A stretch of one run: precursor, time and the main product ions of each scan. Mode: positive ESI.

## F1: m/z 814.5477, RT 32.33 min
VS [>60%]: 184.0841 / 716.8452 / 755.6146 / 796.5768
S [25-60%]: 596.2889 / 629.6372 / 715.4886 / 756.3695 / 775.9070
M [5-25%]: 727.4636

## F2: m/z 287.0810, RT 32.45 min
VS [>60%]: 177.0176
M [5-25%]: 227.1500 / 229.0930 / 269.1638
W [<5%]: 189.1056 / 241.1079 / 242.1510 / 245.0818 / 270.1524

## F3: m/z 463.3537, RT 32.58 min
VS [>60%]: 224.9775 / 405.0745 / 407.1027
S [25-60%]: 106.0481 / 156.1080 / 256.0051 / 309.1470 / 402.3973 / 430.9037 / 453.4489

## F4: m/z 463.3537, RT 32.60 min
VS [>60%]: 445.2669 / 446.2371 / 463.3508
S [25-60%]: 407.1817
M [5-25%]: 305.1541 / 351.3625 / 377.9987 / 389.3878 / 403.2653 / 405.0671

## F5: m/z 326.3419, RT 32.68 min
VS [>60%]: 326.3416
W [<5%]: 224.9782 / 233.0365 / 266.0059 / 266.9887

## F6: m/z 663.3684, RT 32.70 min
VS [>60%]: 605.3133
M [5-25%]: 184.0727 / 399.1494 / 495.2653 / 527.2970 / 551.3278
W [<5%]: 155.1633 / 176.0981 / 298.8076 / 607.3870

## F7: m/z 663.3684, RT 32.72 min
VS [>60%]: 605.3057
S [25-60%]: 607.4246
M [5-25%]: 527.4410 / 551.4956 / 645.5163
W [<5%]: 606.4774 / 608.0693 / 621.5840

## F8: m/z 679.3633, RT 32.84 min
VS [>60%]: 621.2703
S [25-60%]: 661.5396 / 662.4574
M [5-25%]: 543.2212 / 593.9150 / 606.0484 / 617.5630 / 618.8134 / 660.6597 / 670.0518

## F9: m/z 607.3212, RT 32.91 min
VS [>60%]: 607.3203
M [5-25%]: 184.0729 / 225.0667 / 226.0703 / 269.1296 / 270.1332 / 399.1480 / 400.1511 / 401.1535
W [<5%]: 271.1349

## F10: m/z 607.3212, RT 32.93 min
VS [>60%]: 400.1562 / 401.2305
S [25-60%]: 399.2997
M [5-25%]: 225.0612 / 226.1536 / 269.2638 / 270.1841 / 339.2456 / 547.3699 / 589.4756

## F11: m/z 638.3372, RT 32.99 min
VS [>60%]: 583.3092
S [25-60%]: 283.2780 / 553.7944 / 557.1202 / 579.3256 / 621.4396 / 622.3770
M [5-25%]: 554.6309 / 595.2064 / 603.1783

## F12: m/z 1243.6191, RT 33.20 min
VS [>60%]: 621.3838 / 622.4574 / 623.4341
M [5-25%]: 624.1212 / 1215.8114
W [<5%]: 499.2738 / 727.1268 / 1197.9397 / 1214.0453 / 1226.2231

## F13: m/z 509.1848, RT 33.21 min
VS [>60%]: 453.1592
M [5-25%]: 223.0350 / 279.1115 / 509.1896
W [<5%]: 397.0670

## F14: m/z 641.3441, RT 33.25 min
VS [>60%]: 624.4114
S [25-60%]: 567.3298 / 623.3339 / 633.0305
M [5-25%]: 301.2563 / 419.4124 / 435.2159 / 487.4605 / 543.5355 / 580.2850

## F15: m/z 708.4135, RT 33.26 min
VS [>60%]: 184.0729
S [25-60%]: 621.3095
M [5-25%]: 185.0765 / 509.1910 / 565.2484
W [<5%]: 124.9997 / 279.1152 / 360.9890 / 453.1161 / 593.3966

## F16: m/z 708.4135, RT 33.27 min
VS [>60%]: 698.6920
S [25-60%]: 225.2220 / 698.0746
M [5-25%]: 561.6993 / 663.3590 / 684.0765

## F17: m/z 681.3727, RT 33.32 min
VS [>60%]: 621.3962
S [25-60%]: 639.3087
M [5-25%]: 325.0935 / 346.3062 / 361.3279 / 373.2091 / 396.1414 / 451.3962 / 519.4730 / 622.4785

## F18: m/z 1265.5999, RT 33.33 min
VS [>60%]: 644.3024 / 645.2776
S [25-60%]: 643.2642

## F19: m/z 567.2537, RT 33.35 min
VS [>60%]: 511.1903 / 567.2536
S [25-60%]: 223.0514 / 224.0549 / 280.1180 / 455.1275
M [5-25%]: 216.1460 / 272.2091 / 279.1137 / 510.1882

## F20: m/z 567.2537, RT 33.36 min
VS [>60%]: 511.1976
M [5-25%]: 272.2724 / 336.1787 / 337.2036 / 455.2304 / 510.2419
W [<5%]: 273.2186 / 280.1920 / 335.1214 / 454.1990

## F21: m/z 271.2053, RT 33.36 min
VS [>60%]: 215.0698
S [25-60%]: 159.1677
M [5-25%]: 173.0894 / 187.0979
W [<5%]: 121.0647 / 241.1919 / 253.1711

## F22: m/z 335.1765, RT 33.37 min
VS [>60%]: 279.1696
S [25-60%]: 243.1154 / 271.2333
M [5-25%]: 205.0360 / 213.1545 / 223.0241 / 277.1183 / 281.1686
W [<5%]: 215.0255 / 305.1865

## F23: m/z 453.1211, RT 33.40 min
VS [>60%]: 223.0516
S [25-60%]: 241.0623 / 397.0598 / 453.1224
M [5-25%]: 159.0804 / 175.0154 / 279.1144 / 297.1248
W [<5%]: 143.0856 / 205.0410

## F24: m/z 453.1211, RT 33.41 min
VS [>60%]: 397.0830
M [5-25%]: 223.0091 / 279.0863
W [<5%]: 241.0465

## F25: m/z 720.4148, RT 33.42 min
VS [>60%]: 100.1122
S [25-60%]: 184.0730
M [5-25%]: 621.3102

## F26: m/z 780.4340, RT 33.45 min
VS [>60%]: 597.5640 / 724.3530 / 759.1460
S [25-60%]: 763.3589
M [5-25%]: 344.1378 / 436.3510 / 634.6491

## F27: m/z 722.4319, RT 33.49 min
VS [>60%]: 345.4161 / 478.4250 / 598.7311 / 621.5035
S [25-60%]: 255.2945 / 371.2032 / 516.1912 / 517.3602 / 647.3770 / 659.3652

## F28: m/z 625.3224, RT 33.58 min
VS [>60%]: 625.3213
S [25-60%]: 435.1583 / 436.1611 / 437.1640
M [5-25%]: 147.1166 / 148.1198 / 247.0015 / 379.0961 / 380.0987 / 434.1560

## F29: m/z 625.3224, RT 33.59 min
VS [>60%]: 341.3287 / 419.1525 / 569.4197
S [25-60%]: 437.2289 / 513.4102
M [5-25%]: 282.0547 / 323.3247 / 355.1328 / 395.3362 / 568.3636

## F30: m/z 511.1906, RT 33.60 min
VS [>60%]: 511.1904
S [25-60%]: 455.1282
M [5-25%]: 223.0513 / 224.0549 / 225.0570 / 280.1174 / 281.1201 / 454.1249
W [<5%]: 279.1143 / 399.0644

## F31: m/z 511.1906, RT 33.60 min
VS [>60%]: 455.1281
S [25-60%]: 454.1281
M [5-25%]: 222.9928 / 224.0031
W [<5%]: 225.0417 / 279.0632 / 280.0671 / 281.0580 / 399.0868 / 453.1843

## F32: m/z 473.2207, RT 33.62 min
VS [>60%]: 361.1922 / 417.2546
S [25-60%]: 417.1581 / 473.2206
M [5-25%]: 147.0203 / 165.0308 / 361.0944
W [<5%]: 117.0099 / 229.0020 / 305.1292

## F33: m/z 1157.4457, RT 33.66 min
VS [>60%]: 685.2300
S [25-60%]: 1101.3806
M [5-25%]: 481.0775 / 683.2302 / 684.2332
W [<5%]: 479.0807

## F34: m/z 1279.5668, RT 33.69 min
VS [>60%]: 958.2880 / 1073.4104
S [25-60%]: 658.1685 / 914.8125 / 1193.1908 / 1219.5327 / 1224.6587 / 1236.5798 / 1238.3420 / 1261.3799

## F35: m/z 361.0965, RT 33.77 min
VS [>60%]: 305.1425
M [5-25%]: 147.0433 / 223.0350 / 279.1836 / 306.0651
W [<5%]: 159.0975 / 164.9339 / 211.0110 / 215.1281 / 331.1138

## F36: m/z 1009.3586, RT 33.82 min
VS [>60%]: 953.3737
S [25-60%]: 952.4147
M [5-25%]: 896.3326 / 897.3214
W [<5%]: 951.3589 / 954.1407

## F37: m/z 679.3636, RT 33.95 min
VS [>60%]: 661.5389
S [25-60%]: 662.5017
M [5-25%]: 184.1106 / 279.0858 / 547.9713 / 551.4697 / 619.5009 / 621.8118 / 635.5014 / 652.5233

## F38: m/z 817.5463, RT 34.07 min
VS [>60%]: 184.0729 / 219.1740
M [5-25%]: 104.0140 / 120.9662 / 163.1116 / 185.0768 / 283.0173 / 339.2879 / 359.2560 / 479.2145

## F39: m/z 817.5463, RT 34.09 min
VS [>60%]: 576.2621 / 632.3594
S [25-60%]: 459.2898 / 479.1795 / 799.6389
M [5-25%]: 457.2389 / 461.3088 / 481.2564 / 507.3339 / 688.4304

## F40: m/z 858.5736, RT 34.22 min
VS [>60%]: 184.0851
S [25-60%]: 771.6465 / 840.7004 / 841.5400
M [5-25%]: 644.6217 / 673.7003 / 773.5342 / 799.0275 / 814.8633 / 849.6996

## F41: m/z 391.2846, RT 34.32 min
VS [>60%]: 148.9516 / 279.1034
S [25-60%]: 113.0771 / 261.0905
M [5-25%]: 71.0816 / 166.9577
W [<5%]: 251.1561 / 373.3215

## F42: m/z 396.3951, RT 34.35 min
VS [>60%]: 223.0513
S [25-60%]: 241.0620
M [5-25%]: 159.0803 / 175.0155
W [<5%]: 101.0603 / 141.0685 / 143.0852 / 147.0209 / 205.0409 / 239.0445

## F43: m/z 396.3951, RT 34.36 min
VS [>60%]: 223.0775
M [5-25%]: 203.1867 / 240.9448 / 280.1277 / 318.1655 / 335.8172 / 350.1888 / 350.8855 / 378.2328 / 379.2454

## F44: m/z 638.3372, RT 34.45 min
VS [>60%]: 583.4017
M [5-25%]: 311.3526 / 433.1518 / 527.3933 / 582.2046 / 621.0264
W [<5%]: 371.1065 / 387.2654 / 593.5473 / 618.5015

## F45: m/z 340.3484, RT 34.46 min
VS [>60%]: 323.3076
S [25-60%]: 305.2831
M [5-25%]: 322.3288
W [<5%]: 227.2425 / 228.2223 / 256.2023 / 269.2027 / 270.2206 / 284.2462 / 303.2945

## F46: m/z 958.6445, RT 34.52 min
VS [>60%]: 621.2887
M [5-25%]: 520.3647 / 608.0950 / 796.6686 / 873.3306 / 901.4825 / 932.3586 / 940.2065 / 940.9486 / 941.6313

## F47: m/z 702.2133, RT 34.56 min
VS [>60%]: 184.0728 / 219.1739
S [25-60%]: 220.0962 / 306.1081 / 339.2896
M [5-25%]: 133.0857 / 179.1063 / 185.0770 / 260.1649 / 346.1765

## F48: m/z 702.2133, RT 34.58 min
VS [>60%]: 184.0636 / 684.5704
S [25-60%]: 333.2238 / 616.9421 / 642.5598 / 657.4602 / 683.8669
M [5-25%]: 185.1139 / 493.3522 / 577.0350

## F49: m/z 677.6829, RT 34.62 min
VS [>60%]: 660.4960
S [25-60%]: 574.6460 / 578.4651 / 592.7994 / 617.4896 / 621.3682 / 641.9552 / 659.5439
M [5-25%]: 433.3770 / 575.6205

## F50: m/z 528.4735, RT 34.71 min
VS [>60%]: 510.4449 / 511.4426
S [25-60%]: 443.1567 / 452.4607 / 468.3947 / 470.2570 / 519.9042
M [5-25%]: 443.7655 / 451.1862 / 454.8604

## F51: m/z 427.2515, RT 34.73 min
VS [>60%]: 247.0222 / 261.0007 / 269.1702 / 329.0789
S [25-60%]: 178.9468
M [5-25%]: 129.0356 / 165.0038 / 263.0096 / 287.1786 / 409.3863

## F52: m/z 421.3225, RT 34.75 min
VS [>60%]: 276.1648 / 277.1328 / 403.2503
S [25-60%]: 127.1288
M [5-25%]: 128.1500 / 141.1707 / 262.2141 / 275.2387 / 290.1158 / 295.1987

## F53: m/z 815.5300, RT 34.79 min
VS [>60%]: 459.2188 / 463.2763
S [25-60%]: 184.0237 / 461.3116 / 797.4834
M [5-25%]: 686.5468 / 759.4982 / 784.8806 / 798.4667 / 806.5382

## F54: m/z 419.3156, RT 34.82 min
VS [>60%]: 275.0828
S [25-60%]: 127.0465
M [5-25%]: 85.0883 / 113.0534 / 141.0529 / 261.1654 / 289.0364 / 293.1611
W [<5%]: 71.0767 / 307.1587

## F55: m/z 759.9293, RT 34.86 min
VS [>60%]: 183.9846
M [5-25%]: 280.9713 / 504.1120 / 505.2064 / 605.6228 / 618.6323 / 741.6049 / 742.4896
W [<5%]: 282.0813 / 430.1674

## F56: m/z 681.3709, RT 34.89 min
VS [>60%]: 595.8033 / 621.2133 / 625.0905 / 627.1531 / 638.8372 / 663.4257 / 672.8029
S [25-60%]: 520.7540 / 619.9481 / 661.8955

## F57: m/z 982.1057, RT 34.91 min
VS [>60%]: 965.0215
S [25-60%]: 601.0980
M [5-25%]: 473.2579 / 501.2357 / 578.6919 / 626.0331 / 894.8243 / 896.4514 / 919.0842 / 963.7095

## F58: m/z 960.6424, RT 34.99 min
VS [>60%]: 915.7694 / 917.2091 / 941.6421 / 942.6823 / 943.5646
S [25-60%]: 661.6389 / 798.7003 / 840.5544 / 873.5182 / 902.7000

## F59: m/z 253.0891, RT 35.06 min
VS [>60%]: 210.9497 / 235.1106
S [25-60%]: 193.0610 / 195.0139 / 217.2098
M [5-25%]: 137.0707 / 150.9872 / 175.0539 / 176.9729 / 207.1891

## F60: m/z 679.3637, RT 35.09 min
VS [>60%]: 661.3303 / 662.4783
M [5-25%]: 184.0620 / 388.0452 / 569.1716 / 617.4108 / 619.3008 / 620.8655 / 643.2844 / 657.0562

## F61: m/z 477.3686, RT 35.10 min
VS [>60%]: 459.2078 / 460.2965
S [25-60%]: 417.2819
M [5-25%]: 181.0789 / 321.3519 / 389.2763 / 395.1742 / 395.8059 / 418.0403 / 433.1397

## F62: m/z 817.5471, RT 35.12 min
VS [>60%]: 505.2621 / 817.5552
M [5-25%]: 407.3410 / 433.2546 / 459.3250 / 481.2832 / 673.0096 / 757.5782 / 799.5536 / 800.4614

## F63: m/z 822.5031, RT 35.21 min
VS [>60%]: 604.3503
S [25-60%]: 386.1354
W [<5%]: 605.3865 / 763.5763 / 766.4572

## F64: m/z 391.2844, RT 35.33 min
VS [>60%]: 148.9874 / 279.1296
M [5-25%]: 71.0914 / 113.0893 / 166.9928 / 260.9957
W [<5%]: 278.2978 / 373.2543

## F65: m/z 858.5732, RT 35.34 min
VS [>60%]: 184.0473
S [25-60%]: 771.6998 / 799.5924 / 840.6088 / 841.5282
M [5-25%]: 504.6624 / 609.4133 / 673.6791 / 800.6250 / 831.4475

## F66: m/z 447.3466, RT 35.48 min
VS [>60%]: 289.2052 / 429.4380
S [25-60%]: 141.0983 / 307.2176 / 373.2428 / 387.0490 / 391.0910 / 431.3452
M [5-25%]: 402.3325 / 430.1928

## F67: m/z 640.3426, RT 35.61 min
VS [>60%]: 283.2234 / 584.3689 / 622.5262
S [25-60%]: 508.3096 / 554.9897 / 558.3790 / 599.0353
M [5-25%]: 598.4298 / 612.7702 / 623.2253

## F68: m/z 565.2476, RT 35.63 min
VS [>60%]: 510.2149
M [5-25%]: 509.2271 / 536.3375 / 548.4091 / 549.4785
W [<5%]: 307.1618 / 397.0002 / 453.2002 / 454.2914 / 506.3766

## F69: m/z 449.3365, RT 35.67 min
VS [>60%]: 393.1566 / 449.3398
S [25-60%]: 431.2424
M [5-25%]: 371.4413 / 390.2473 / 405.0537 / 413.3058 / 414.4871 / 426.2778
W [<5%]: 432.2643

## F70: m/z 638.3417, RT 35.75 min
VS [>60%]: 582.3077
M [5-25%]: 581.3138 / 621.5059
W [<5%]: 283.2964 / 526.2447 / 608.5555 / 620.5703

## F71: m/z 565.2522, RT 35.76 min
VS [>60%]: 565.2468
S [25-60%]: 117.0100
M [5-25%]: 147.0204 / 307.1092 / 321.0284 / 363.1718 / 377.0909 / 453.1221 / 479.1736 / 509.1849

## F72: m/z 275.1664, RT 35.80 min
VS [>60%]: 257.1274
S [25-60%]: 135.0811 / 161.1775 / 232.0161
M [5-25%]: 109.0838 / 131.0016 / 215.1172 / 217.1515 / 229.1851 / 231.2568

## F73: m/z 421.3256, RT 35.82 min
VS [>60%]: 276.2329 / 277.1282 / 403.3206
S [25-60%]: 127.0881 / 275.1202 / 404.3130
M [5-25%]: 128.1410 / 263.2051 / 291.1860 / 309.0328

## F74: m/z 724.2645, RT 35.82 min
VS [>60%]: 683.2299
S [25-60%]: 184.0728
M [5-25%]: 653.2205 / 667.1945
W [<5%]: 146.9807 / 185.0751 / 330.0992 / 657.0702 / 674.9644 / 679.5945

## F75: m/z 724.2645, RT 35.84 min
VS [>60%]: 683.2346
S [25-60%]: 706.4716
M [5-25%]: 497.3956 / 600.5857 / 625.6052 / 663.5382 / 665.5956 / 705.3756 / 707.4626
W [<5%]: 679.4711

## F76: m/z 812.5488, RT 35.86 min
VS [>60%]: 207.9139 / 605.6238 / 725.4932 / 756.3942
S [25-60%]: 627.6575 / 672.5065 / 714.7474 / 755.7086 / 757.4014 / 795.5431

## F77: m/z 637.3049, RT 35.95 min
VS [>60%]: 581.2416
S [25-60%]: 393.0854 / 525.1793 / 637.3041
M [5-25%]: 337.0229 / 469.1165
W [<5%]: 147.1171 / 184.0732 / 239.0464

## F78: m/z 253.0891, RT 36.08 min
VS [>60%]: 195.0028 / 211.0095 / 235.1262
S [25-60%]: 192.9470
M [5-25%]: 147.0606 / 151.0488 / 174.9466 / 177.0311 / 196.0853 / 217.1904

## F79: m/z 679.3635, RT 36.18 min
VS [>60%]: 184.0728
M [5-25%]: 133.0850 / 153.8485 / 185.0756 / 212.9415 / 225.1594 / 267.1484 / 405.7819

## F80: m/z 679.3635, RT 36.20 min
VS [>60%]: 661.4353 / 662.5448
S [25-60%]: 184.1290
M [5-25%]: 356.2451 / 514.0079 / 533.4167 / 561.3209 / 593.9150 / 621.4718 / 623.7007

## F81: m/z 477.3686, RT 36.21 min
VS [>60%]: 459.3022 / 460.3351
S [25-60%]: 417.0923
M [5-25%]: 351.1179 / 389.3523 / 403.4302 / 419.2284 / 420.4567 / 432.3316 / 433.3078

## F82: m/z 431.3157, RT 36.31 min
VS [>60%]: 98.9842
S [25-60%]: 208.9527
M [5-25%]: 210.9496 / 320.9185
W [<5%]: 318.9216 / 413.0768

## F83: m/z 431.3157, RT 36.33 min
VS [>60%]: 320.8826
S [25-60%]: 318.9038
M [5-25%]: 208.9254
W [<5%]: 210.8635 / 321.8486 / 372.9993 / 413.2191

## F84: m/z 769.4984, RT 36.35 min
VS [>60%]: 120.9660 / 311.2574 / 339.2886 / 431.2157 / 459.2469
S [25-60%]: 184.0726
M [5-25%]: 195.0022 / 333.2393 / 361.2699
W [<5%]: 185.0765

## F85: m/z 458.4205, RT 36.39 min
VS [>60%]: 458.4168
S [25-60%]: 325.3361
M [5-25%]: 174.1239 / 326.3744 / 440.3813 / 441.3473
W [<5%]: 116.1358 / 373.2421 / 398.3114 / 401.1645

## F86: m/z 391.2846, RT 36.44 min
VS [>60%]: 149.0009 / 279.1449
S [25-60%]: 113.1006
M [5-25%]: 71.1032 / 167.0089 / 261.1230
W [<5%]: 373.2690

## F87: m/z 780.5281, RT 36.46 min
VS [>60%]: 184.0728
M [5-25%]: 146.9813 / 597.4838
W [<5%]: 220.7439 / 278.1476 / 338.7827 / 447.3456 / 562.2457 / 720.4052 / 721.4639

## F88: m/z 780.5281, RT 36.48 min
VS [>60%]: 721.5331 / 780.5349
S [25-60%]: 720.4237
M [5-25%]: 184.0930 / 562.5801 / 597.5939 / 684.2356 / 724.4996 / 737.5531 / 763.3722

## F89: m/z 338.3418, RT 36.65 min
VS [>60%]: 321.2936
S [25-60%]: 303.2514
M [5-25%]: 320.3069
W [<5%]: 151.1112 / 184.1860 / 212.2163 / 226.2827 / 254.1787 / 265.1663 / 282.1160

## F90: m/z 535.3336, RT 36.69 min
VS [>60%]: 423.2078
S [25-60%]: 479.2696
M [5-25%]: 367.1453
W [<5%]: 535.3337

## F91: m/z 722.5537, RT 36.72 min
VS [>60%]: 722.5525
M [5-25%]: 184.0729
W [<5%]: 133.0857 / 185.0765 / 504.1749

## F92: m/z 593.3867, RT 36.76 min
VS [>60%]: 575.5334
S [25-60%]: 533.3575 / 535.3246 / 574.6219 / 576.4101 / 585.1445
M [5-25%]: 519.1994 / 558.2381 / 563.2789 / 584.4058

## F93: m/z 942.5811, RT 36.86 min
VS [>60%]: 857.6298 / 866.6101 / 898.5293
S [25-60%]: 585.2671 / 840.9142 / 855.8448 / 879.3672 / 899.4592 / 924.5087 / 925.6281

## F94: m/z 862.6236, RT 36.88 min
VS [>60%]: 844.6583
S [25-60%]: 775.6748 / 777.4856
M [5-25%]: 520.5370 / 552.5925 / 572.3042 / 677.6407 / 764.6683 / 802.5743 / 827.7594

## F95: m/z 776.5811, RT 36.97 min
VS [>60%]: 183.9462 / 758.6486
M [5-25%]: 482.0849 / 591.6660 / 689.5677 / 717.6047 / 759.4150 / 762.5396
W [<5%]: 492.5946 / 593.2384

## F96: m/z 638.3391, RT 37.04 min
VS [>60%]: 582.2449
S [25-60%]: 526.1827
M [5-25%]: 311.2939 / 393.0850 / 394.0871 / 525.1805 / 581.2408
W [<5%]: 133.0857 / 283.2629 / 470.1169

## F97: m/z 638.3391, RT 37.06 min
VS [>60%]: 582.4061
M [5-25%]: 581.2393
W [<5%]: 619.6934 / 620.4822

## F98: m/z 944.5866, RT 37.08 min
VS [>60%]: 824.5956
M [5-25%]: 542.2875 / 588.1984 / 684.3634 / 782.5513 / 825.6884 / 857.6143 / 864.5226 / 926.2112 / 944.5851

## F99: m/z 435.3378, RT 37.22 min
VS [>60%]: 322.8938
S [25-60%]: 320.9262 / 324.9294
M [5-25%]: 208.9570 / 210.9701 / 276.2843 / 277.1117 / 294.1549 / 323.9149 / 417.3336

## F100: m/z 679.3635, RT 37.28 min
VS [>60%]: 184.0728
S [25-60%]: 185.0764
M [5-25%]: 133.0854 / 186.0770
W [<5%]: 124.9992 / 163.9795 / 297.9777 / 298.0027 / 371.7628 / 529.7070

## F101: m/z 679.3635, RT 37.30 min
VS [>60%]: 184.0633 / 661.3700 / 662.4834
S [25-60%]: 339.2222 / 533.7036 / 605.7795
M [5-25%]: 185.1097 / 467.2958 / 561.4806 / 590.8923

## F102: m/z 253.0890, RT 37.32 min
VS [>60%]: 108.9264 / 168.9835
S [25-60%]: 116.9678 / 195.0353 / 229.9228
M [5-25%]: 95.0856 / 126.9367 / 132.9629 / 150.9552 / 193.0023

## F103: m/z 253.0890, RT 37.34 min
VS [>60%]: 195.0822 / 211.0302 / 235.2294
S [25-60%]: 193.0673
M [5-25%]: 169.0550 / 175.0412 / 177.0318 / 197.0901 / 207.2228 / 209.1231

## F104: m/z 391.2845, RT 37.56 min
VS [>60%]: 148.9440 / 279.0977
S [25-60%]: 113.0529
M [5-25%]: 167.0078 / 261.1184 / 373.2542
W [<5%]: 251.0155 / 260.2902 / 347.0668 / 349.1670

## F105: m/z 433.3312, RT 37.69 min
VS [>60%]: 127.0636 / 141.0474 / 275.0533 / 289.0731
S [25-60%]: 293.1349 / 307.1304
M [5-25%]: 85.0853 / 99.0491 / 320.8965 / 322.9283

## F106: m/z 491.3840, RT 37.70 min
VS [>60%]: 473.4215
S [25-60%]: 474.3718 / 482.0654 / 483.0736
M [5-25%]: 417.3562 / 431.2411 / 431.9241 / 433.3828 / 445.2167 / 483.7659

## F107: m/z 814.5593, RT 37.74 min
VS [>60%]: 184.0346 / 755.6377 / 797.5834
S [25-60%]: 691.5040 / 739.9995 / 754.5016 / 771.0812 / 796.5439
M [5-25%]: 629.7111 / 716.6978

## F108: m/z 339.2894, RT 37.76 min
VS [>60%]: 265.2869 / 322.3502
S [25-60%]: 135.0590 / 149.1592 / 247.2289 / 267.3335 / 321.2870
M [5-25%]: 109.1152 / 121.1543 / 283.2130

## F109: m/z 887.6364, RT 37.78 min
VS [>60%]: 831.5591 / 869.5026
S [25-60%]: 286.9541 / 455.3812 / 601.5397 / 802.4246 / 827.4805 / 829.4677 / 856.2026 / 870.6356

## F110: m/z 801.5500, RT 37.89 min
VS [>60%]: 741.5347 / 742.6526 / 783.5671
S [25-60%]: 184.0038
M [5-25%]: 185.1166 / 370.9978 / 580.5520 / 621.4935 / 758.6934 / 771.5439

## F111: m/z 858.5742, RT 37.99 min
VS [>60%]: 858.5842
S [25-60%]: 184.0172 / 840.8557
M [5-25%]: 501.2697 / 502.1536 / 771.5859 / 784.5189 / 797.4097 / 798.5457 / 799.5747

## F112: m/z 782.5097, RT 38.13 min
VS [>60%]: 219.1739
S [25-60%]: 260.1641 / 346.1753
M [5-25%]: 146.9816 / 184.0729 / 303.1700 / 599.4996 / 641.5099
W [<5%]: 577.5181 / 723.4845

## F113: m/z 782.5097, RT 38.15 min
VS [>60%]: 564.3357
S [25-60%]: 260.1523 / 346.1322 / 723.5077
M [5-25%]: 219.1589 / 303.1556 / 599.6011 / 641.5461
W [<5%]: 739.6244 / 764.6143

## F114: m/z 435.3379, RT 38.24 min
VS [>60%]: 322.8761
S [25-60%]: 320.8908 / 324.8997
M [5-25%]: 127.0957 / 142.1163 / 277.1812 / 290.1777 / 291.2403 / 323.9659 / 417.4228

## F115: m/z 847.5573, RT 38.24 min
VS [>60%]: 219.1740
S [25-60%]: 184.0730 / 205.1582
M [5-25%]: 298.9859 / 311.2572 / 313.2702 / 549.4878 / 552.3442 / 703.4222 / 770.5274

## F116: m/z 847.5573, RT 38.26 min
VS [>60%]: 552.4683 / 770.5864
M [5-25%]: 219.1941 / 298.9747 / 429.2303 / 662.7206 / 703.4927 / 788.8346 / 798.6064 / 829.7104

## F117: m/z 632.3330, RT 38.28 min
VS [>60%]: 576.3214
S [25-60%]: 163.0909
M [5-25%]: 341.1929 / 470.1958 / 520.2435 / 536.6542 / 561.3571 / 571.2996 / 613.9803 / 623.9344

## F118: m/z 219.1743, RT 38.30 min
VS [>60%]: 159.0542 / 175.2124 / 177.2122 / 203.1754
S [25-60%]: 145.1910 / 173.1894 / 191.1682
M [5-25%]: 123.0261 / 139.1822 / 149.1634

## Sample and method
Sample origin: Homo sapiens
Instrument: LTQ Orbitrap Velos
This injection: treatment: mock infection; strain: Calu-3; material: cultured lung cells, lipid extract; time: 12 h; method: lipidomics LC-MS/MS, positive mode, C18 column, LTQ Orbitrap Velos; extract: MPLEx chloroform/methanol, organic phase (lipids)
Dataset: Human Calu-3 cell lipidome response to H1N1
